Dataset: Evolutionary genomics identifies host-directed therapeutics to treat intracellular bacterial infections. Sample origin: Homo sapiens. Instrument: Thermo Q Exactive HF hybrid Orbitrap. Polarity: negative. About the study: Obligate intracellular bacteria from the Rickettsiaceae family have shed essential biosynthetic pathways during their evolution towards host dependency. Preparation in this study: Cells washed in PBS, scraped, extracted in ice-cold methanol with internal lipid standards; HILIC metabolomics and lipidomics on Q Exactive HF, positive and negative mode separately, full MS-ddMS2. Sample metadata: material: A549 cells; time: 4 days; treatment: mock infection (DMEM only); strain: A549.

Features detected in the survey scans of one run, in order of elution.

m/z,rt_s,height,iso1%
835.5994,341,3.5e5,-
709.5538,341,3.4e5,-
1390.0640,341,2.7e5,-
1570.1704,341,2.2e5,97
652.5253,341,1.8e5,-
800.5479,341,1.7e5,-
703.5497,341,4.6e5,-
1480.1345,341,3.4e5,84
877.5825,341,2.5e5,-
675.5085,341,2.1e5,-
1494.1560,342,4.5e5,-
596.5269,342,4.4e5,57
744.4563,342,2.1e5,-
654.5412,342,1.8e5,-
1516.1104,342,4.9e5,84
772.5534,342,2.9e5,-
599.5015,342,1.9e5,-
760.5718,343,9.2e5,28
1464.8954,343,7.6e5,71
800.3195,343,3.6e5,-
228.9006,343,2.4e5,-
1396.0189,343,8.1e5,72
1495.1549,343,4.7e5,61
744.5278,343,3.7e5,-
651.5214,343,3.3e5,-
419.3200,343,3.0e5,-
727.9850,343,2.4e5,-
309.1736,343,1.9e5,-
702.5091,344,1.5e6,-
1506.0906,344,8.3e5,89
702.5453,344,8.3e5,-
722.8800,344,6.1e5,-
1468.1032,344,4.8e5,-
893.6118,344,4.0e5,-
1055.7921,344,4.0e5,-
804.5181,344,3.7e5,-
722.8233,344,3.0e5,-
717.1044,344,2.5e5,-
228.9071,344,2.4e5,-
365.3425,344,2.3e5,-
283.2556,344,2.2e5,-
775.5994,344,1.3e6,-
301.7869,344,7.6e5,-
785.5099,344,7.5e5,-
941.6129,344,7.0e5,67
646.3197,344,6.3e5,-
849.5882,344,4.4e5,-
1533.1118,344,4.1e5,-
822.4388,344,2.5e5,-
845.6021,344,2.5e5,-
265.1480,345,6.8e5,-
878.5932,345,5.1e5,-
907.5656,345,3.7e5,87
1464.0489,345,3.4e5,107
1438.8777,345,2.7e5,83
736.5314,345,2.6e5,-
728.5587,345,2.1e5,-
722.2207,345,2.1e5,-
789.6197,345,1.7e6,52
1466.0980,345,1.0e6,86
785.5834,345,9.2e5,-
722.1685,345,8.2e5,38
892.6080,345,7.4e5,-
825.5796,345,5.4e5,-
1054.7888,345,5.1e5,-
1423.0363,345,3.5e5,-
1453.1144,345,3.4e5,-
723.8808,345,2.7e5,-
1422.0327,345,2.2e5,-
1472.0485,345,1.5e6,86
844.6000,345,1.1e6,-
903.5984,345,8.5e5,65
880.6091,345,4.5e5,-
1532.1048,345,4.4e5,-
639.5215,345,2.2e5,-
705.5679,345,1.8e5,-
1261.8158,346,8.9e5,75
895.6277,346,3.5e5,-
297.1528,346,2.8e5,-
1492.1056,346,2.7e5,105
353.2003,346,2.3e5,-
768.3579,346,2.3e5,-
269.2487,346,2.1e5,-
301.7962,346,6.6e5,-
720.3566,347,6.2e5,46
1175.7777,347,4.5e5,-
1235.7994,347,3.4e5,-
1522.1352,347,2.9e5,-
754.5318,347,2.8e5,-
723.3315,347,2.8e5,-
718.5398,347,8.7e5,41
706.3412,347,5.5e5,-
476.4098,347,4.4e5,-
433.3356,347,3.8e5,-
450.3151,347,3.6e5,-
1537.1568,347,3.1e5,-
703.3401,347,1.8e5,-
1482.0921,348,1.2e6,87
1526.1383,348,7.9e5,87
1512.1237,348,5.2e5,101
